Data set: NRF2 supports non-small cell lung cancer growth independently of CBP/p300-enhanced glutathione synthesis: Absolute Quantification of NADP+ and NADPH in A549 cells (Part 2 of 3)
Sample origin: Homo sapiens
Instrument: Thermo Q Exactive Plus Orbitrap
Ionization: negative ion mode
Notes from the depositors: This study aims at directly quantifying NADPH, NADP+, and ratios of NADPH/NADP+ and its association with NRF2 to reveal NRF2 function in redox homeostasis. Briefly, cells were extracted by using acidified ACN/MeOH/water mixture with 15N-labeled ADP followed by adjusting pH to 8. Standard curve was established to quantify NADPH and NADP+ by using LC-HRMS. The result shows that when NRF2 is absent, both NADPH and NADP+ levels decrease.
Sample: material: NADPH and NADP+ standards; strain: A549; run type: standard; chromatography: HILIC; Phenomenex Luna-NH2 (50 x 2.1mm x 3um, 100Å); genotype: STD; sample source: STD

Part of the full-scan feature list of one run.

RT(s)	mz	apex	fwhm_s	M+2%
115	199.171	9.1e4	77	-
115	126.997	4.4e4	8	-
115	796.937	2.6e4	7	-
115	73.030	4.6e5	3	-
115	216.980	6.5e4	7	-
115	174.985	5.9e4	3	-
115	216.933	3.8e4	10	-
115	191.035	3.2e4	7	-
115	105.020	2.6e4	2	-
116	155.947	8.0e5	1	-
116	210.009	3.4e4	12	-
116	141.012	3.6e5	7	-
116	163.040	2.6e4	4	-
116	662.909	2.6e4	4	-
116	76.970	3.4e5	1	-
116	199.988	1.4e5	51	-
116	141.027	6.7e4	21	-
116	209.155	3.1e4	4	-
116	175.954	3.0e4	6	-
116	213.150	2.7e4	8	-
116	385.002	2.6e4	9	-
117	207.030	3.9e4	25	-
117	143.108	3.4e4	18	-
117	248.080	3.2e4	5	-
117	75.009	2.7e4	11	-
117	132.982	1.3e6	6	-
117	73.030	4.4e5	2	-
117	216.973	6.5e4	3	-
117	172.994	3.5e4	3	-
117	161.046	3.2e4	11	-
117	172.066	3.2e4	4	-
117	137.025	3.2e4	11	-
117	192.965	2.7e4	21	-
117	135.971	9.1e5	4	-
117	155.947	8.5e5	4	-
117	301.011	1.0e5	52	-
117	241.217	3.6e4	2	-
117	217.338	2.8e4	7	-
117	211.099	2.6e4	8	-
117	147.067	2.5e4	4	-
118	217.035	7.7e4	7	-
118	192.959	6.4e4	30	-
118	141.034	4.5e4	7	-
118	103.040	3.7e4	21	-
118	172.111	3.5e4	4	-
118	216.977	3.2e4	1	-
118	174.984	5.6e4	2	-
118	216.914	2.8e4	18	-
119	78.967	2.8e4	9	-
119	172.082	2.7e5	7	-
119	216.954	4.5e4	10	-
119	199.108	2.6e4	7	-
119	171.103	5.1e4	5	-
119	443.983	5.1e4	3	-
119	157.053	4.5e4	2	-
119	175.040	2.8e4	4	-
120	94.981	9.6e5	9	-
120	216.970	5.4e4	3	-
120	464.016	4.9e4	13	-
120	482.973	4.4e4	5	-
120	172.105	3.5e4	6	-
120	138.020	3.2e4	12	-
120	297.243	2.8e4	4	-
120	175.001	5.1e4	2	-
120	133.986	4.2e4	17	-
120	284.031	4.1e4	19	-
120	457.999	1.8e5	25	-
120	361.981	1.5e5	33	-
120	524.984	1.2e5	26	-
120	138.988	5.5e4	12	-
120	265.996	4.2e4	18	-
120	217.091	3.0e4	5	-
120	118.030	2.9e4	5	-
120	122.023	2.8e4	6	-
120	293.946	2.8e4	2	-
120	219.175	2.6e4	3	-
120	73.030	4.8e5	3	-
120	76.970	3.3e5	2	-
120	496.988	1.4e5	49	-
120	302.999	1.3e5	48	-
120	242.980	4.0e4	11	-
120	217.038	3.8e4	3	-
120	536.975	3.1e4	4	-
120	160.008	3.0e4	8	-
121	132.982	1.5e6	3	-
121	155.947	8.5e5	2	-
121	143.021	3.9e5	32	-
121	376.998	1.2e5	26	-
121	600.950	3.4e4	4	-
121	175.047	2.9e4	13	-
121	217.020	1.5e5	44	-
121	216.983	1.3e5	28	-
121	364.969	8.4e4	11	-
121	261.186	3.4e4	5	-
121	641.955	3.3e4	8	-
121	630.948	3.3e4	3	-
121	173.962	2.7e4	5	-
121	377.989	2.6e4	4	-
121	135.971	7.8e5	2	-
122	203.001	3.7e4	4	-
122	650.953	3.1e4	4	-
122	109.041	3.0e4	25	-
122	523.021	2.9e4	5	-
122	90.972	1.7e5	58	-
122	216.986	1.5e5	34	-
122	562.960	6.8e4	21	-
122	60.020	5.3e4	1	-
122	416.980	3.6e4	22	-
122	182.983	3.1e4	8	-
122	527.323	3.1e4	18	-
122	269.185	2.6e4	3	-
122	65.015	1.1e6	1	-
122	216.992	8.9e5	45	-
122	141.012	3.8e5	15	-
122	202.979	1.1e5	14	-
122	174.985	7.0e4	5	-
122	154.942	6.9e4	11	-
122	126.997	4.6e4	6	-
122	210.977	4.5e4	14	-
122	556.943	3.8e4	12	-
122	173.013	3.7e4	4	-
122	209.045	3.2e4	6	-
122	101.061	2.6e4	8	-
122	404.970	2.6e4	3	-
123	76.970	3.0e5	2	-
123	205.983	3.7e4	6	-
123	299.024	4.1e4	2	-
124	135.971	7.9e5	11	-
124	376.988	6.6e4	19	-
124	84.951	2.8e4	9	-
124	156.978	2.7e4	8	-
124	132.982	1.5e6	3	-
124	94.981	9.7e5	5	-
124	155.947	9.0e5	4	-
124	375.996	6.7e5	31	-
124	160.977	6.3e5	24	-
124	414.985	1.6e5	32	-
124	518.967	8.6e4	14	-
124	360.017	7.5e4	28	-
124	264.946	6.7e4	12	-
124	157.054	4.6e4	6	-
124	603.961	4.1e4	11	-
124	400.969	4.0e4	27	-
124	247.041	3.4e4	6	-
124	188.011	5.4e4	25	-
124	207.030	4.4e4	12	-
124	276.931	3.4e4	4	-
124	703.909	3.2e4	9	-
124	536.975	2.7e4	4	-
125	219.999	1.6e5	38	-
125	216.974	5.8e4	2	-
125	172.950	4.2e4	14	-
125	71.042	3.3e4	22	-
125	173.962	2.6e4	6	-
125	360.977	1.4e6	35	-
125	178.986	2.1e5	56	-
125	614.986	1.7e5	31	-
125	220.011	1.1e5	31	-
125	202.978	1.0e5	10	-
125	176.997	9.5e4	34	-
125	176.989	7.1e4	18	-
125	215.994	4.5e4	10	-
125	172.994	4.2e4	10	-
125	118.030	3.5e4	10	-
125	467.301	3.0e4	2	-
125	73.030	4.6e5	5	-
125	184.010	8.4e4	34	-
125	141.034	3.4e4	8	-
125	367.997	3.2e4	4	-
125	235.083	2.6e4	5	-
126	218.999	7.3e5	50	-
126	225.024	4.0e4	7	-
126	144.025	2.7e4	5	-
126	155.002	2.4e5	4	-
126	154.943	6.0e4	6	-
126	75.009	3.4e4	15	-
126	240.151	3.2e4	3	-
126	175.040	3.0e4	8	-
126	241.217	2.8e4	4	-
126	173.003	2.6e4	3	-
126	76.970	3.3e5	3	-
126	460.989	6.2e4	19	-
126	238.990	3.5e4	3	-
126	525.343	3.1e4	3	-
126	163.040	2.6e4	8	-
127	382.013	1.3e5	58	-
127	600.970	4.8e4	16	-
127	627.020	2.8e4	5	-
127	456.996	1.2e6	37	-
127	532.982	3.2e5	28	-
127	638.946	8.7e4	24	-
127	175.000	5.6e4	4	-
127	154.954	5.6e4	21	-
127	696.988	5.1e4	9	-
127	201.979	4.1e4	13	-
127	379.989	3.8e4	18	-
127	141.000	3.3e4	8	-
127	157.087	3.2e4	9	-
127	691.928	3.2e4	2	-
127	539.323	3.0e4	26	-
